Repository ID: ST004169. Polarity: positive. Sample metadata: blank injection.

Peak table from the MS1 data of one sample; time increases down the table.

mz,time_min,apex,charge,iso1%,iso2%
142.097,2.08,1.9e4,-,-,-
212.024,2.08,1.8e4,-,-,-
182.067,2.08,1.2e4,-,-,-
213.123,2.11,1.0e5,-,-,-
136.087,2.11,9.5e4,-,-,-
283.282,2.11,7.5e4,-,-,-
102.067,2.11,6.5e4,-,-,-
684.202,2.11,6.0e4,-,-,-
118.082,2.11,3.7e4,-,-,-
110.035,2.11,3.1e4,-,-,-
131.081,2.11,2.9e4,-,-,-
227.139,2.11,2.8e4,-,-,-
285.180,2.11,2.1e4,-,-,-
166.107,2.11,2.1e4,-,-,-
100.051,2.11,1.9e4,-,-,-
371.029,2.11,1.8e4,-,-,-
147.113,2.11,1.6e4,-,-,-
154.049,2.11,1.5e4,-,-,-
128.126,2.11,1.4e4,-,-,-
154.061,2.11,1.4e4,-,-,-
182.165,2.11,1.2e4,-,-,-
179.056,2.11,1.0e4,-,-,-
102.092,2.14,1.0e5,-,-,-
115.123,2.14,5.0e4,-,-,-
212.084,2.14,4.0e4,-,-,-
83.058,2.14,3.6e4,-,-,-
222.112,2.14,2.5e4,-,-,-
613.181,2.14,2.3e4,-,-,-
168.113,2.14,2.1e4,-,-,-
215.094,2.14,2.1e4,-,-,-
157.170,2.14,2.0e4,-,-,-
332.323,2.14,1.9e4,-,-,-
173.092,2.14,1.7e4,-,-,-
240.144,2.14,1.3e4,-,-,-
173.080,2.14,1.3e4,-,-,-
139.123,2.17,4.8e4,-,-,-
150.112,2.17,2.8e4,-,-,-
140.070,2.17,2.2e4,-,-,-
155.047,2.17,1.9e4,-,-,-
774.251,2.17,1.5e4,-,-,-
158.137,2.17,1.3e4,-,-,-
167.101,2.17,9.8e3,-,-,-
198.008,2.17,9.7e3,-,-,-
181.026,2.21,1.1e5,-,-,-
222.052,2.21,9.4e4,-,-,-
685.203,2.21,4.5e4,1,69,-
219.089,2.21,2.8e4,-,-,-
137.065,2.21,1.4e4,-,-,-
224.128,2.21,1.1e4,-,-,-
229.199,2.21,1.1e4,-,-,-
198.052,2.24,1.1e5,-,-,-
226.083,2.24,2.7e4,-,-,-
98.072,2.24,2.2e4,-,-,-
145.072,2.24,1.6e4,-,-,-
144.065,2.24,1.5e4,-,-,-
121.040,2.24,1.3e4,-,-,-
999.288,2.27,4.7e4,-,-,-
73.040,2.27,2.0e4,-,-,-
210.196,2.27,1.6e4,-,-,-
168.149,2.27,1.4e4,-,-,-
114.055,2.27,1.3e4,-,-,-
170.997,2.27,9.6e3,-,-,-
170.081,2.27,9.4e3,-,-,-
119.085,2.31,1.6e4,-,-,-
182.081,2.31,1.3e4,-,-,-
195.138,2.31,1.2e4,-,-,-
680.479,2.35,2.3e4,1,67,-
116.082,2.35,1.3e4,-,-,-
150.128,2.35,1.1e4,-,-,-
120.081,2.35,1.1e4,-,-,-
75.056,2.38,6.0e4,-,-,-
227.211,2.38,1.3e4,-,-,-
158.096,2.38,7.9e3,-,-,-
238.180,2.38,7.9e3,-,-,-
998.287,2.41,5.5e4,-,-,-
708.510,2.41,2.3e4,-,-,-
168.138,2.41,2.2e4,-,-,-
403.100,2.41,1.9e4,-,-,-
173.081,2.41,1.6e4,-,-,-
163.086,2.41,1.3e4,-,-,-
90.093,2.41,1.0e4,-,-,-
158.190,2.41,9.1e3,-,-,-
128.045,2.41,8.1e3,-,-,-
758.219,2.45,2.2e4,1,68,53
151.975,2.45,1.7e4,-,-,-
164.981,2.45,1.7e4,-,-,-
142.117,2.45,1.4e4,-,-,-
182.154,2.45,1.1e4,-,-,-
216.979,2.45,1.0e4,-,-,-
163.123,2.45,9.5e3,-,-,-
83.064,2.48,2.1e4,-,-,-
245.097,2.48,1.7e4,-,-,-
118.069,2.48,1.3e4,-,-,-
184.097,2.48,8.8e3,-,-,-
173.100,2.48,8.8e3,-,-,-
150.077,2.51,1.4e4,-,-,-
184.181,2.51,1.2e4,-,-,-
336.051,2.51,1.1e4,-,-,-
83.058,2.54,3.0e4,-,-,-
253.094,2.54,1.3e4,-,-,-
154.990,2.54,1.0e4,-,-,-
101.116,2.54,8.7e3,-,-,-
173.165,2.57,1.8e4,-,-,-
313.079,2.57,1.2e4,-,-,-
96.058,2.57,1.1e4,-,-,-
140.118,2.57,1.0e4,-,-,-
217.083,2.57,8.1e3,-,-,-
131.090,2.61,1.4e4,-,-,-
149.023,2.61,1.3e4,-,-,-
98.060,2.61,1.2e4,-,-,-
197.128,2.61,1.1e4,-,-,-
95.024,2.64,1.2e5,-,-,-
185.128,2.64,1.9e4,-,-,-
359.136,2.64,1.3e4,-,-,-
262.143,2.64,1.2e4,-,-,-
182.092,2.64,1.2e4,-,-,-
167.093,2.64,1.1e4,-,-,-
188.092,2.67,2.7e4,-,-,-
165.986,2.67,1.3e4,-,-,-
228.071,2.67,1.2e4,-,-,-
93.045,2.67,1.2e4,-,-,-
179.118,2.67,1.0e4,-,-,-
190.050,2.71,1.5e4,-,-,-
210.087,2.71,1.5e4,-,-,-
168.077,2.71,1.4e4,-,-,-
184.133,2.71,1.4e4,-,-,-
160.133,2.71,1.4e4,-,-,-
378.358,2.71,8.8e3,-,-,-
299.277,2.71,8.6e3,-,-,-
183.113,2.74,4.2e4,-,-,-
118.082,2.74,2.4e4,-,-,-
150.066,2.74,1.2e4,-,-,-
353.219,2.74,1.2e4,-,-,-
227.175,2.74,1.2e4,-,-,-
156.065,2.74,1.1e4,-,-,-
266.232,2.74,1.1e4,-,-,-
206.102,2.74,1.0e4,-,-,-
217.107,2.77,5.2e4,-,-,-
118.083,2.77,2.6e4,-,-,-
197.165,2.77,1.6e4,-,-,-
403.100,2.77,1.2e4,-,-,-
182.067,2.77,9.5e3,-,-,-
248.163,2.77,9.4e3,-,-,-
339.345,2.81,1.3e4,-,-,-
89.054,2.81,1.2e4,-,-,-
183.051,2.81,1.0e4,-,-,-
158.190,2.81,8.3e3,-,-,-
84.058,2.84,4.8e4,-,-,-
85.077,2.84,2.0e4,-,-,-
331.988,2.84,1.6e4,-,-,-
211.108,2.84,1.4e4,-,-,-
140.082,2.87,4.6e4,-,-,-
279.073,2.87,1.5e4,-,-,-
245.149,2.87,1.2e4,-,-,-
330.264,2.87,1.2e4,-,-,-
144.065,2.87,1.1e4,-,-,-
95.086,2.87,8.4e3,-,-,-
103.131,2.90,1.3e4,-,-,-
125.096,2.90,1.1e4,-,-,-
107.071,2.90,9.7e3,-,-,-
139.050,2.93,5.9e4,-,-,-
140.070,2.93,1.8e4,-,-,-
126.078,2.93,1.4e4,-,-,-
122.060,2.93,1.2e4,-,-,-
245.113,2.93,1.0e4,-,-,-
209.102,2.93,1.0e4,-,-,-
251.067,2.93,9.9e3,-,-,-
179.081,2.93,9.6e3,-,-,-
224.185,2.93,9.2e3,-,-,-
132.102,2.97,9.1e4,-,-,-
121.040,2.97,3.0e4,-,-,-
155.154,2.97,1.1e4,-,-,-
185.627,3.00,2.0e4,-,-,-
210.016,3.00,1.4e4,-,-,-
167.107,3.00,1.1e4,-,-,-
123.079,3.04,1.3e5,-,-,-
100.112,3.04,1.3e5,-,-,-
118.092,3.04,1.6e4,-,-,-
107.061,3.04,1.4e4,-,-,-
212.128,3.04,1.2e4,-,-,-
648.461,3.07,2.1e4,-,-,-
119.085,3.07,1.6e4,-,-,-
136.050,3.07,1.6e4,-,-,-
198.008,3.07,1.5e4,-,-,-
202.144,3.07,1.3e4,-,-,-
140.118,3.07,1.2e4,-,-,-
170.092,3.07,1.2e4,-,-,-
149.084,3.07,1.0e4,-,-,-
179.064,3.07,8.9e3,-,-,-
235.180,3.07,8.1e3,-,-,-
118.083,3.10,2.4e4,-,-,-
189.113,3.10,1.3e4,-,-,-
283.175,3.10,1.3e4,-,-,-
144.138,3.10,1.2e4,-,-,-
217.083,3.10,1.2e4,-,-,-
103.051,3.10,1.2e4,-,-,-
159.076,3.10,1.1e4,-,-,-
313.079,3.10,1.1e4,-,-,-
330.203,3.10,1.1e4,-,-,-
208.108,3.10,1.1e4,-,-,-
166.117,3.14,1.5e4,-,-,-
106.053,3.14,1.1e4,-,-,-
144.081,3.14,1.0e4,-,-,-
163.123,3.14,9.7e3,-,-,-
647.458,3.17,4.1e4,-,-,-
250.987,3.17,2.9e4,-,-,-
184.108,3.17,1.3e4,-,-,-
196.118,3.17,9.5e3,-,-,-
135.055,3.17,9.5e3,-,-,-
132.081,3.17,6.9e3,-,-,-
663.452,3.21,1.6e4,-,-,-
245.097,3.21,1.4e4,-,-,-
166.980,3.21,1.1e4,-,-,-
150.066,3.21,1.1e4,-,-,-
261.131,3.21,9.8e3,-,-,-
251.154,3.21,7.4e3,-,-,-
148.039,3.24,9.2e3,-,-,-
259.105,3.27,1.6e4,-,-,-
292.014,3.27,1.4e4,-,-,-
198.185,3.27,1.2e4,-,-,-
101.116,3.27,1.1e4,-,-,-
119.086,3.27,9.4e3,-,-,-
94.053,3.30,3.6e4,-,-,-
89.060,3.30,1.5e4,-,-,-
265.003,3.30,1.2e4,-,-,-
224.185,3.30,1.2e4,-,-,-
193.170,3.33,1.6e4,-,-,-
83.000,3.33,1.0e4,-,-,-
113.035,3.33,1.0e4,-,-,-
173.100,3.33,9.0e3,-,-,-
476.305,3.36,1.3e4,-,-,-
152.100,3.36,1.3e4,-,-,-
120.056,3.40,6.6e4,-,-,-
169.170,3.40,3.5e4,-,-,-
153.066,3.40,3.2e4,-,-,-
150.112,3.40,2.9e4,-,-,-
212.105,3.40,2.5e4,-,-,-
242.284,3.40,1.4e4,-,-,-
182.092,3.40,1.2e4,-,-,-
182.081,3.40,1.1e4,-,-,-
180.138,3.40,1.1e4,-,-,-
210.133,3.40,6.8e3,-,-,-
100.112,3.43,1.3e5,-,-,-
280.263,3.43,9.0e4,-,-,-
212.086,3.43,2.1e4,-,-,-
195.138,3.43,1.2e4,-,-,-
84.081,3.47,8.2e4,-,-,-
230.175,3.47,1.3e4,-,-,-
359.136,3.47,1.2e4,-,-,-
242.078,3.50,5.5e4,-,-,-
216.099,3.50,1.6e4,-,-,-
154.050,3.50,1.5e4,-,-,-
401.247,3.50,1.4e4,-,-,-
182.085,3.50,1.3e4,-,-,-
112.040,3.50,1.3e4,-,-,-
142.050,3.50,1.2e4,-,-,-
79.030,3.53,5.9e4,-,-,-
256.202,3.53,2.3e4,-,-,-
251.067,3.53,1.3e4,-,-,-
142.117,3.53,1.3e4,-,-,-
181.122,3.53,1.3e4,-,-,-
224.128,3.53,9.1e3,-,-,-
248.164,3.53,8.6e3,-,-,-
196.001,3.53,8.5e3,-,-,-
338.341,3.57,4.6e4,-,-,-
240.144,3.57,1.3e4,-,-,-
279.073,3.57,1.3e4,-,-,-
198.112,3.57,1.2e4,-,-,-
339.300,3.57,1.2e4,-,-,-
610.183,3.57,1.2e4,-,-,-
266.232,3.57,1.1e4,-,-,-
183.102,3.57,1.1e4,-,-,-
127.095,3.57,1.1e4,-,-,-
177.062,3.57,1.1e4,-,-,-
210.087,3.60,1.9e4,-,-,-
83.064,3.60,1.7e4,-,-,-
150.077,3.60,1.4e4,-,-,-
262.143,3.60,1.3e4,-,-,-
144.077,3.60,1.1e4,-,-,-
288.193,3.60,9.7e3,-,-,-
181.097,3.64,2.6e4,-,-,-
140.070,3.64,1.6e4,-,-,-
265.177,3.64,1.4e4,-,-,-
185.627,3.66,2.4e4,-,-,-
215.102,3.66,1.8e4,-,-,-
365.206,3.66,1.8e4,-,-,-
153.077,3.66,1.7e4,-,-,-
228.071,3.66,1.1e4,-,-,-
154.061,3.66,1.1e4,-,-,-
95.024,3.70,1.2e5,-,-,-
231.143,3.70,1.7e4,-,-,-
119.085,3.70,1.5e4,-,-,-
147.055,3.70,1.4e4,-,-,-
139.075,3.70,1.3e4,-,-,-
103.051,3.70,1.1e4,-,-,-
135.117,3.70,1.0e4,-,-,-
167.107,3.70,1.0e4,-,-,-
253.094,3.73,1.9e4,-,-,-
124.083,3.73,1.3e4,-,-,-
227.212,3.73,1.2e4,-,-,-
288.144,3.73,1.2e4,-,-,-
210.133,3.73,1.1e4,-,-,-
182.081,3.73,1.1e4,-,-,-
179.064,3.73,9.8e3,-,-,-
119.093,3.73,9.0e3,-,-,-
180.113,3.73,8.0e3,-,-,-
83.059,3.76,2.9e4,-,-,-
127.050,3.76,2.2e4,-,-,-
222.149,3.76,9.5e3,-,-,-
279.159,3.80,1.7e4,-,-,-
141.091,3.80,1.6e4,-,-,-
225.123,3.80,1.6e4,-,-,-
244.133,3.80,1.3e4,-,-,-
215.008,3.80,1.2e4,-,-,-
238.118,3.80,9.5e3,-,-,-
158.096,3.83,1.6e4,-,-,-
196.108,3.83,1.5e4,-,-,-
150.066,3.83,1.3e4,-,-,-
86.072,3.83,1.0e4,-,-,-
163.123,3.86,1.3e4,-,-,-
197.165,3.86,1.2e4,-,-,-
252.575,3.90,2.5e4,-,-,-
153.091,3.90,1.4e4,-,-,-
424.185,3.90,8.3e3,-,-,-
212.084,3.93,2.4e4,-,-,-
150.077,3.93,1.4e4,-,-,-
203.081,3.93,1.3e4,-,-,-
283.175,3.93,1.2e4,-,-,-
83.122,3.93,9.1e3,-,-,-
274.274,3.96,1.4e4,-,-,-
171.076,3.96,1.2e4,-,-,-
182.067,3.96,8.0e3,-,-,-
151.096,4.00,1.0e5,-,-,-
212.105,4.00,2.6e4,-,-,-
93.045,4.00,1.3e4,-,-,-
159.157,4.00,1.2e4,-,-,-
125.096,4.00,1.1e4,-,-,-
144.138,4.00,1.0e4,-,-,-
170.129,4.00,8.8e3,-,-,-
118.091,4.03,2.6e4,-,-,-
127.095,4.03,1.4e4,-,-,-
180.138,4.03,1.2e4,-,-,-
166.980,4.03,1.2e4,-,-,-
195.138,4.03,1.1e4,-,-,-
147.055,4.03,1.0e4,-,-,-
133.101,4.03,8.4e3,-,-,-
122.081,4.06,1.1e5,-,-,-
114.055,4.06,1.3e4,-,-,-
170.154,4.06,1.1e4,-,-,-
179.118,4.09,1.4e4,-,-,-
140.070,4.09,1.4e4,-,-,-
235.180,4.09,1.3e4,-,-,-
170.081,4.09,1.2e4,-,-,-
266.232,4.12,1.5e4,-,-,-
217.083,4.12,1.3e4,-,-,-
208.108,4.12,9.5e3,-,-,-
141.138,4.12,8.3e3,-,-,-
118.081,4.16,2.5e4,-,-,-
145.072,4.16,1.6e4,-,-,-
122.060,4.16,1.3e4,-,-,-
249.123,4.16,1.2e4,-,-,-
219.089,4.19,2.4e4,-,-,-
214.107,4.19,1.0e4,-,-,-
173.128,4.19,9.7e3,-,-,-
196.001,4.19,9.7e3,-,-,-
139.075,4.19,9.5e3,-,-,-
95.024,4.23,1.1e5,-,-,-
129.139,4.23,1.9e4,-,-,-
169.072,4.23,1.3e4,-,-,-
140.034,4.23,9.6e3,-,-,-
221.165,4.23,9.3e3,-,-,-
83.058,4.26,3.3e4,-,-,-
212.083,4.26,2.8e4,-,-,-
164.981,4.26,1.6e4,-,-,-
163.086,4.26,1.1e4,-,-,-
259.105,4.26,1.1e4,-,-,-
202.144,4.26,1.0e4,-,-,-
110.035,4.29,2.3e4,-,-,-
120.091,4.29,2.2e4,-,-,-
230.175,4.29,1.8e4,-,-,-
167.986,4.29,1.6e4,-,-,-
166.980,4.29,1.2e4,-,-,-
230.247,4.29,9.3e3,-,-,-
212.106,4.33,3.5e4,-,-,-
190.050,4.33,1.8e4,-,-,-
90.038,4.33,1.3e4,-,-,-
245.113,4.33,1.3e4,-,-,-
95.086,4.33,1.2e4,-,-,-
131.056,4.33,1.2e4,-,-,-
210.148,4.33,1.0e4,-,-,-
271.166,4.33,9.0e3,-,-,-
156.040,4.36,2.6e4,-,-,-
140.071,4.36,1.9e4,-,-,-
224.128,4.36,1.4e4,-,-,-
113.035,4.36,1.3e4,-,-,-
87.092,4.36,1.3e4,-,-,-
299.277,4.36,1.3e4,-,-,-
137.046,4.36,1.2e4,-,-,-
122.081,4.39,1.4e5,-,-,-
120.081,4.39,1.9e4,-,-,-
